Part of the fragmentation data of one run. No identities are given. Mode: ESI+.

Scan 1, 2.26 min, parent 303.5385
Large, above 50% of base peak: m/z 297.8634
Medium, 15-50%: m/z 228.1384 / 278.1795 / 289.8654 / 298.1975
Small, below 15%: m/z 95.0834 / 112.0851 / 115.0851 / 130.0637 / 194.9948 / 229.1406 / 264.1735 / 264.8408 / 269.8478 / 283.8540 / 290.1999 / 292.1873 / 297.6974

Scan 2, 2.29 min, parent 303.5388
Large, above 50% of base peak: m/z 297.8630
Medium, 15-50%: m/z 228.1384 / 289.8658 / 298.1967
Small, below 15%: m/z 95.0840 / 112.0852 / 115.0846 / 130.0630 / 231.1543 / 264.1717 / 268.8489 / 269.1823 / 269.8487 / 278.1802 / 283.8553 / 284.1877 / 290.1995 / 292.1886

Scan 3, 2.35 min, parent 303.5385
Large, above 50% of base peak: m/z 112.0849 / 115.0850 / 130.0641 / 297.8639
Medium, 15-50%: m/z 95.0576 / 95.0840 / 125.0708 / 132.0441 / 158.0598 / 211.1552 / 228.1400 / 254.1597 / 264.1725 / 269.8474 / 278.1828 / 284.6994 / 289.8649 / 298.1957

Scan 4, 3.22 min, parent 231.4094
Large, above 50% of base peak: m/z 125.0698 / 181.0969
Small, below 15%: m/z 97.0742 / 98.0588 / 112.0848 / 115.0845 / 126.0725 / 130.0647 / 153.1000 / 154.1044 / 182.0998

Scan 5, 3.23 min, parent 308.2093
Large, above 50% of base peak: m/z 112.0850 / 115.0852
Medium, 15-50%: m/z 95.0593 / 95.0825 / 98.0582 / 125.0708 / 129.1008 / 130.0640 / 151.0852 / 157.1095 / 195.1116 / 235.8270 / 253.1655 / 254.1625 / 279.1588 / 282.8525 / 291.7123 / 302.8687

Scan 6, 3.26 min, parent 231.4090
Large, above 50% of base peak: m/z 181.0967
Small, below 15%: m/z 95.0836 / 112.0856 / 115.0851 / 125.0693 / 153.1010 / 182.1001 / 216.8983 / 229.1002

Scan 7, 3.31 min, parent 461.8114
Large, above 50% of base peak: m/z 461.8122
Medium, 15-50%: m/z 453.2994
Small, below 15%: m/z 294.2015 / 302.8692 / 308.2104 / 308.8784 / 411.2758 / 419.7896 / 423.7742 / 424.2750 / 432.2888 / 432.7880 / 440.8005 / 441.3013 / 441.8044 / 444.7853 / 445.2869 / 453.8005

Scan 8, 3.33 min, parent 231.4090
Large, above 50% of base peak: m/z 112.0852 / 115.0852 / 181.0968
Medium, 15-50%: m/z 95.0585 / 125.0693 / 157.1081 / 211.1182 / 216.8988
Small, below 15%: m/z 98.0579 / 196.1394 / 203.8068 / 209.1511 / 209.9000 / 213.1387 / 220.9038

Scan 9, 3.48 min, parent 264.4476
Large, above 50% of base peak: m/z 261.1384
Medium, 15-50%: m/z 129.1007 / 183.0909 / 262.1412
Small, below 15%: m/z 95.0839 / 97.0998 / 121.0986 / 130.0631 / 130.0849 / 156.0787 / 183.1488 / 184.0953 / 211.1440 / 255.9391 / 257.1974 / 260.1900

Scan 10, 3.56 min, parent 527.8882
Large, above 50% of base peak: m/z 314.1705
Medium, 15-50%: m/z 315.1736 / 524.3074
Small, below 15%: m/z 183.1491 / 211.1433 / 217.1174 / 316.1762 / 525.3111 / 527.8895

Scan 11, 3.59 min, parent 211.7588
Large, above 50% of base peak: m/z 129.1002 / 167.0614 / 185.0690
Medium, 15-50%: m/z 98.0578 / 101.1067 / 104.0505 / 110.0836 / 130.0847 / 132.0418 / 138.1261 / 139.0865 / 140.0468 / 153.0659 / 154.0741 / 168.0831 / 183.1488 / 205.1312
Small, below 15%: m/z 156.1158

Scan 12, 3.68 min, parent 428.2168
Large, above 50% of base peak: m/z 422.2133
Medium, 15-50%: m/z 217.1181 / 314.1717 / 380.1694 / 380.6731 / 422.8823
Small, below 15%: m/z 101.0698 / 104.0511 / 266.1242 / 269.1065 / 296.1611 / 302.1460 / 315.1767 / 324.6513 / 356.1806 / 363.1753 / 381.1716 / 428.2209

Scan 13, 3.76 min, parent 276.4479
Large, above 50% of base peak: m/z 129.1008
Medium, 15-50%: m/z 272.1921
Small, below 15%: m/z 101.1062 / 105.0681 / 117.0677 / 120.0790 / 130.0841 / 130.1037 / 131.0839 / 147.1120 / 222.1603 / 240.1715 / 256.9362 / 257.1959 / 271.1998 / 271.9457 / 272.8625 / 273.1935

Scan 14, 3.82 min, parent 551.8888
Large, above 50% of base peak: m/z 551.8895
Small, below 15%: m/z 129.1008 / 147.1114 / 229.1554 / 245.1120 / 257.1972 / 275.2076 / 368.2610 / 368.9300 / 385.2953 / 394.2973 / 487.8446 / 513.3909 / 534.3688 / 542.8849 / 543.3777 / 543.8807 / 544.3804

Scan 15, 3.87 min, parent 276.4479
Large, above 50% of base peak: m/z 129.1008
Medium, 15-50%: m/z 257.1953 / 272.1920
Small, below 15%: m/z 97.0991 / 101.1054 / 105.0681 / 109.0997 / 117.0683 / 121.0998 / 130.0849 / 130.1037 / 131.0843 / 147.1118 / 222.1593 / 240.1710 / 256.9370 / 267.9374 / 271.9454

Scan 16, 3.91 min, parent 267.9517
Large, above 50% of base peak: m/z 129.1008
Medium, 15-50%: m/z 252.2318
Small, below 15%: m/z 95.0830 / 97.0990 / 101.1055 / 130.0854 / 130.1037 / 144.1000 / 147.1127 / 161.1281 / 205.1335 / 211.1431 / 222.1590 / 235.2059 / 257.1966 / 262.1965 / 266.2103 / 267.9526

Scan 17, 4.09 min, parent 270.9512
Large, above 50% of base peak: m/z 129.1007
Medium, 15-50%: m/z 257.1964 / 270.9521
Small, below 15%: m/z 95.0834 / 97.0993 / 101.1055 / 109.0991 / 121.0996 / 130.0850 / 130.1037 / 147.1121 / 205.1335 / 216.1342 / 222.1596 / 240.1713 / 258.1838 / 267.9523 / 268.2025

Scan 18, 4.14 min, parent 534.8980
Large, above 50% of base peak: m/z 129.1010
Medium, 15-50%: m/z 211.1439 / 244.1294 / 257.1979 / 292.2006 / 358.2660 / 372.9344 / 378.9364 / 379.2709 / 385.2894 / 527.8849
Small, below 15%: m/z 276.2059 / 356.9373 / 369.2174 / 370.2689 / 531.3987 / 533.3823 / 534.8948

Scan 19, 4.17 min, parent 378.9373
Large, above 50% of base peak: m/z 378.9373
Medium, 15-50%: m/z 372.9332
Small, below 15%: m/z 117.0688 / 129.1011 / 131.0838 / 144.1002 / 161.1282 / 211.1472 / 257.1974 / 289.2229 / 296.8836 / 337.2568 / 360.9344 / 361.2658 / 366.9315 / 367.2622 / 373.2667 / 377.1575

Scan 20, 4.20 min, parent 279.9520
Large, above 50% of base peak: m/z 129.1008
Medium, 15-50%: m/z 257.1958
Small, below 15%: m/z 105.0674 / 109.0995 / 116.0691 / 117.0685 / 121.0992 / 130.0851 / 131.0844 / 144.1001 / 161.1275 / 222.1600 / 262.1974 / 265.1942 / 270.9516 / 271.2034 / 272.1980 / 279.9520

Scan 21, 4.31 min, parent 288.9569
Large, above 50% of base peak: m/z 129.1009 / 288.9581
Medium, 15-50%: m/z 95.0833 / 243.1482 / 267.2147 / 269.9444 / 285.2239 / 287.2011
Small, below 15%: m/z 130.1035 / 143.1166 / 147.1123 / 228.1395 / 257.1974 / 268.1693 / 273.9541 / 275.2021 / 276.9507 / 286.9507

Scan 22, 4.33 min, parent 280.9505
Large, above 50% of base peak: m/z 129.1010
Medium, 15-50%: m/z 204.1730 / 248.2000 / 266.2112
Small, below 15%: m/z 95.0835 / 101.1061 / 109.0990 / 117.0687 / 124.1104 / 130.0844 / 151.1104 / 152.1067 / 194.1891 / 205.1329 / 222.1841 / 230.1896 / 257.1965 / 275.2080

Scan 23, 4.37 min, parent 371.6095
Large, above 50% of base peak: m/z 129.1008 / 167.0812 / 244.1652
Medium, 15-50%: m/z 147.1118 / 185.0916 / 215.0847 / 217.1338 / 233.0949 / 245.1492 / 365.9386 / 368.2628 / 369.2139
Small, below 15%: m/z 102.0530 / 243.0798 / 245.1288 / 257.1978 / 296.8836 / 365.6836

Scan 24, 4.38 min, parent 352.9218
Large, above 50% of base peak: m/z 129.1004 / 352.9226
Medium, 15-50%: m/z 280.9500 / 296.8843 / 301.1512 / 346.9171 / 347.2530
Small, below 15%: m/z 95.0844 / 106.0482 / 109.1004 / 144.1017 / 185.1632 / 217.0807 / 223.1161 / 251.1214 / 257.1960 / 297.2165 / 302.1536

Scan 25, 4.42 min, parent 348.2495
Large, above 50% of base peak: m/z 129.1009 / 198.1484 / 226.1431
Medium, 15-50%: m/z 348.2493
Small, below 15%: m/z 120.0791 / 227.1471 / 257.1982 / 271.7066 / 280.9517 / 297.2155 / 302.1518 / 323.1671 / 323.6692 / 338.2471 / 342.2445 / 345.6831 / 345.9156 / 346.2593

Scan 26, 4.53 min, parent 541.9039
Large, above 50% of base peak: m/z 541.9048
Small, below 15%: m/z 129.1010 / 257.1965 / 385.2928 / 394.2967 / 427.2535 / 477.8596 / 532.8987 / 533.3959 / 533.8948 / 534.3973 / 540.3379

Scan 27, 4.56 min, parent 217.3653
Large, above 50% of base peak: m/z 129.1008
Small, below 15%: m/z 95.0840 / 97.0999 / 101.1046 / 111.0905 / 112.0738 / 130.0850 / 130.1042 / 139.0849 / 147.1111 / 195.1500 / 205.1338 / 212.1738 / 215.1519

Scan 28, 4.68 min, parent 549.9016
Large, above 50% of base peak: m/z 549.9019
Small, below 15%: m/z 129.1011 / 130.0842 / 147.1118 / 229.1551 / 244.1296 / 245.1289 / 257.1964 / 275.2064 / 344.1629 / 385.2906 / 394.2977 / 476.8506 / 531.3955 / 531.8865 / 540.8975 / 541.3978 / 541.9000

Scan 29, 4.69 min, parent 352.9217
Large, above 50% of base peak: m/z 116.0696 / 129.1007 / 247.1102 / 352.9224
Medium, 15-50%: m/z 142.0958 / 170.0819 / 213.1230 / 214.1284 / 248.1130 / 278.1560 / 283.7063 / 347.2499
Small, below 15%: m/z 130.0844 / 169.1096 / 263.9424 / 340.9190 / 346.9196 / 348.9187

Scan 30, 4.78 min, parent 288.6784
Large, above 50% of base peak: m/z 110.0694 / 116.0689 / 129.1008
Medium, 15-50%: m/z 178.1335 / 223.1548 / 251.1495
Small, below 15%: m/z 95.0834 / 101.1055 / 111.0727 / 130.0637 / 130.0848 / 131.0674 / 138.0647 / 224.1581 / 252.1524 / 257.1967 / 270.1991 / 275.2081

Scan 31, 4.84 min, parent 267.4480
Large, above 50% of base peak: m/z 129.1009
Medium, 15-50%: m/z 257.1971
Small, below 15%: m/z 95.0835 / 101.1058 / 102.0904 / 107.0835 / 109.0991 / 123.1160 / 130.0843 / 130.1044 / 146.1273 / 147.1132 / 216.1333 / 222.1603 / 238.1561 / 240.1696 / 252.2318 / 263.9439

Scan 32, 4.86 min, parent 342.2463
Large, above 50% of base peak: m/z 116.0687 / 129.1004 / 279.7130
Medium, 15-50%: m/z 110.0683 / 226.1438 / 239.1135 / 274.9581 / 275.2100 / 279.9629 / 296.8819 / 297.2182 / 299.2130
Small, below 15%: m/z 101.1041 / 120.0787 / 130.0627 / 257.1980 / 292.2109 / 342.2427

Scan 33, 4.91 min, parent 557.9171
Large, above 50% of base peak: m/z 557.9178
Small, below 15%: m/z 129.1003 / 161.1281 / 200.1386 / 229.1541 / 257.1967 / 289.2230 / 326.2067 / 327.2098 / 328.2120 / 344.1814 / 401.3040 / 548.9125 / 549.4108 / 554.3365 / 554.9128 / 555.4127 / 555.9031

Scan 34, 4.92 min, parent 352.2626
Large, above 50% of base peak: m/z 129.1004 / 279.7141 / 296.8833 / 297.2171
Medium, 15-50%: m/z 96.0789 / 116.0695 / 120.0790 / 128.0699 / 215.1088 / 215.1400 / 217.1318 / 244.1283 / 274.9596 / 275.2079 / 279.9649 / 342.9193 / 347.9251 / 352.2589

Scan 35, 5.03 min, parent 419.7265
Large, above 50% of base peak: m/z 230.1129
Medium, 15-50%: m/z 337.2225 / 365.2178
Small, below 15%: m/z 133.0592 / 149.0221 / 155.0799 / 183.1486 / 213.0866 / 217.1329 / 231.1165 / 240.1700 / 245.1284 / 252.1340 / 338.2260 / 366.2209 / 399.2018

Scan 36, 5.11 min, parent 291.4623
Large, above 50% of base peak: m/z 129.1010
Medium, 15-50%: m/z 95.0835 / 257.1966 / 271.9517 / 272.2009
Small, below 15%: m/z 96.0792 / 130.0849 / 130.1041 / 144.1010 / 147.0788 / 147.1112 / 213.1276 / 216.1334 / 256.9379 / 260.1639 / 275.2070 / 285.2058 / 289.2203

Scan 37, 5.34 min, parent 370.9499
Large, above 50% of base peak: m/z 370.9492
Small, below 15%: m/z 116.0692 / 129.1010 / 130.0850 / 130.1046 / 257.1968 / 275.2075 / 359.2721 / 359.9307 / 361.9404 / 363.9312 / 364.9455 / 365.2748 / 365.9394 / 366.2714 / 367.9435 / 368.2658 / 369.2135

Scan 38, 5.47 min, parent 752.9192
Large, above 50% of base peak: m/z 215.1387 / 653.3614
Medium, 15-50%: m/z 316.1865 / 340.1613 / 453.2446 / 654.3632
Small, below 15%: m/z 216.1427 / 226.1182 / 229.1549 / 454.2479 / 530.2953 / 540.2761 / 562.9102 / 635.3498 / 636.3388 / 638.3519 / 639.3521 / 655.3697

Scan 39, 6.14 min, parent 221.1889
Large, above 50% of base peak: m/z 95.0475 / 95.0829 / 105.0676
Medium, 15-50%: m/z 96.0795 / 97.0632 / 105.0434 / 107.0853 / 109.0621 / 119.0841 / 123.0786 / 221.1906
Small, below 15%: m/z 103.0516 / 117.0700 / 119.0484 / 129.1011 / 133.0993 / 161.1337 / 168.0331

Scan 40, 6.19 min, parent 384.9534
Large, above 50% of base peak: m/z 384.9529
Small, below 15%: m/z 116.0689 / 120.0789 / 128.0692 / 129.1013 / 130.0641 / 132.1006 / 257.1964 / 361.9384 / 366.1964 / 370.9493 / 371.2823 / 374.7108 / 378.9483 / 379.2791 / 379.9474 / 381.2702 / 382.2734

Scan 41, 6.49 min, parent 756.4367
Large, above 50% of base peak: m/z 263.1404 / 360.1890 / 756.4363
Medium, 15-50%: m/z 120.0799 / 129.1004 / 159.0912 / 211.1452 / 216.0975 / 229.1542 / 230.1144 / 245.1275 / 250.2156 / 264.1430 / 268.2287 / 298.1545 / 329.1797 / 361.1949 / 383.2250

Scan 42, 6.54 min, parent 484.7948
Large, above 50% of base peak: m/z 132.1006 / 297.1863 / 345.7125
Medium, 15-50%: m/z 297.6886 / 298.1776 / 346.2140 / 397.2444 / 473.2752
Small, below 15%: m/z 120.0797 / 197.1288 / 279.1703 / 296.1963 / 342.1794 / 376.2232 / 414.6879 / 419.2476 / 474.2784 / 484.7932

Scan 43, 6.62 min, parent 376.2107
Large, above 50% of base peak: m/z 120.0791 / 353.6997
Medium, 15-50%: m/z 129.1010 / 233.1640 / 331.1891 / 354.2010 / 362.2121
Small, below 15%: m/z 121.0820 / 188.1424 / 216.0973 / 261.1592 / 276.1705 / 297.1577 / 305.6715 / 331.6902 / 354.7011 / 362.7137 / 367.6974

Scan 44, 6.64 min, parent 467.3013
Large, above 50% of base peak: m/z 96.0787
Medium, 15-50%: m/z 467.3011
Small, below 15%: m/z 97.0819 / 129.1010 / 140.1059 / 168.1015 / 212.1277 / 239.1383

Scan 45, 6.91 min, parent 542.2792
Large, above 50% of base peak: m/z 172.9834 / 271.0575
Medium, 15-50%: m/z 116.0704 / 136.0739 / 155.0816 / 183.1499 / 213.0878 / 217.1315 / 229.1541 / 253.0466 / 342.1829 / 425.3102 / 473.2726 / 474.2823 / 475.2129 / 508.2798 / 528.2767 / 528.7761

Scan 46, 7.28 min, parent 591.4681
Large, above 50% of base peak: m/z 195.1353
Medium, 15-50%: m/z 150.0874
Small, below 15%: m/z 196.1383 / 213.1460 / 292.2239 / 322.2348

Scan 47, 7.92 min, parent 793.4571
Large, above 50% of base peak: m/z 133.0842 / 268.2278 / 315.2065 / 408.2248
Medium, 15-50%: m/z 96.0808 / 131.0686 / 131.0886 / 146.0950 / 177.1132 / 287.2111 / 296.1695 / 316.2049 / 409.2281 / 424.2213 / 426.2279 / 433.2435 / 479.8307 / 549.1993

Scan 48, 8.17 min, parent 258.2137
Large, above 50% of base peak: m/z 95.0834 / 183.0914 / 236.2365
Medium, 15-50%: m/z 96.0789 / 122.0953 / 137.1303 / 156.0805 / 254.2480 / 255.2502
Small, below 15%: m/z 129.0687 / 182.1441 / 184.0941 / 200.1046 / 231.1985 / 233.2129 / 237.2392 / 242.2187 / 256.2026

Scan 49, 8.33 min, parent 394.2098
Large, above 50% of base peak: m/z 394.2094
Medium, 15-50%: m/z 376.1994
Small, below 15%: m/z 121.0971 / 129.1005 / 144.0802 / 149.0219 / 215.0969 / 237.1355 / 255.1469 / 268.1107 / 281.1263 / 282.1323 / 284.1753 / 306.1565 / 307.1658 / 311.1675 / 377.2020 / 378.2034

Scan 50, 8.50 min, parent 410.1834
Large, above 50% of base peak: m/z 105.0680 / 129.1012 / 369.2131
Medium, 15-50%: m/z 95.0837 / 96.0770 / 110.0951 / 116.0691 / 140.0541 / 144.0797 / 221.1901 / 223.1329 / 239.2126 / 267.1481 / 277.1443 / 301.2278 / 329.2217 / 370.2177 / 408.2210

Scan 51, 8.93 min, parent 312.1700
Large, above 50% of base peak: m/z 122.0585
Medium, 15-50%: m/z 105.0684 / 124.1107 / 280.2622
Small, below 15%: m/z 96.0808 / 98.0935 / 100.0743 / 106.0727 / 107.0836 / 109.0992 / 123.0617 / 221.1909 / 240.1106 / 262.2501 / 263.2341 / 268.1054 / 281.2664 / 282.2411

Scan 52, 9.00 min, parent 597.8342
Large, above 50% of base peak: m/z 405.2169
Medium, 15-50%: m/z 405.7185
Small, below 15%: m/z 133.0842 / 349.1909 / 406.2190 / 407.2128

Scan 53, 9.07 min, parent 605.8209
Large, above 50% of base peak: m/z 133.0844 / 177.1119 / 413.2029 / 413.7046 / 414.2045
Medium, 15-50%: m/z 102.0654 / 103.0739 / 124.0794 / 129.0892 / 131.0863 / 143.0714 / 146.0919 / 147.1001 / 153.1006 / 168.1067 / 412.7045 / 414.7051 / 415.2038

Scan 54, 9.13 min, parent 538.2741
Large, above 50% of base peak: m/z 268.2266
Medium, 15-50%: m/z 96.0790 / 269.2300
Small, below 15%: m/z 102.0657 / 133.0849 / 250.2162

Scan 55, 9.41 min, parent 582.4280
Large, above 50% of base peak: m/z 131.0868 / 133.0849
Medium, 15-50%: m/z 102.0661 / 103.0728 / 109.0730 / 116.0807 / 122.0952 / 124.0797 / 129.0902 / 146.0916 / 147.1004 / 177.1126 / 191.1268 / 221.1380 / 250.2156 / 281.2568 / 408.2758 / 562.4133

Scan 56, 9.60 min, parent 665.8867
Large, above 50% of base peak: m/z 665.8897
Medium, 15-50%: m/z 133.0846 / 662.8832
Small, below 15%: m/z 124.0799 / 153.1004 / 177.1122 / 211.1081 / 239.1401 / 255.1366 / 282.1809 / 310.1763 / 320.2547 / 360.1930 / 369.2142 / 423.2588 / 654.9011 / 663.3816 / 663.8829

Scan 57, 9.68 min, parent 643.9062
Large, above 50% of base peak: m/z 211.1071 / 310.1750
Medium, 15-50%: m/z 140.0690 / 282.1807 / 423.2602 / 643.9073
Small, below 15%: m/z 112.0737 / 133.0843 / 141.0730 / 147.0998 / 177.1112 / 183.1139 / 212.1118 / 239.1403 / 283.1835 / 286.1768 / 311.1794 / 424.2631

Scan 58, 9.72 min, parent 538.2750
Large, above 50% of base peak: m/z 268.2264
Medium, 15-50%: m/z 96.0789 / 221.1895 / 250.2160 / 269.2299
Small, below 15%: m/z 122.0951 / 251.2193

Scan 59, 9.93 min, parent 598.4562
Large, above 50% of base peak: m/z 252.2318 / 598.4582
Medium, 15-50%: m/z 234.2216 / 253.2348
Small, below 15%: m/z 108.0792 / 109.0742 / 131.0868 / 133.0845 / 135.0434 / 226.1437 / 235.1765 / 235.2249 / 254.2365 / 355.2068 / 580.4465 / 582.4224

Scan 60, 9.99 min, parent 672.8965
Large, above 50% of base peak: m/z 672.8991
Medium, 15-50%: m/z 168.1020 / 239.1390
Small, below 15%: m/z 133.0826 / 140.1052 / 177.1121 / 240.1396 / 252.2321 / 310.2105 / 338.2072 / 369.2120 / 399.1786 / 623.3652 / 623.8649 / 668.4878 / 669.4839 / 669.8932 / 670.3945

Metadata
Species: Xenorhabdus
Acquired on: impact
Preparation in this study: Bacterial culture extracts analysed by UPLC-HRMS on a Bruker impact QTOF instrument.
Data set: Xenorhabdus Photorhabdus GoetheUni
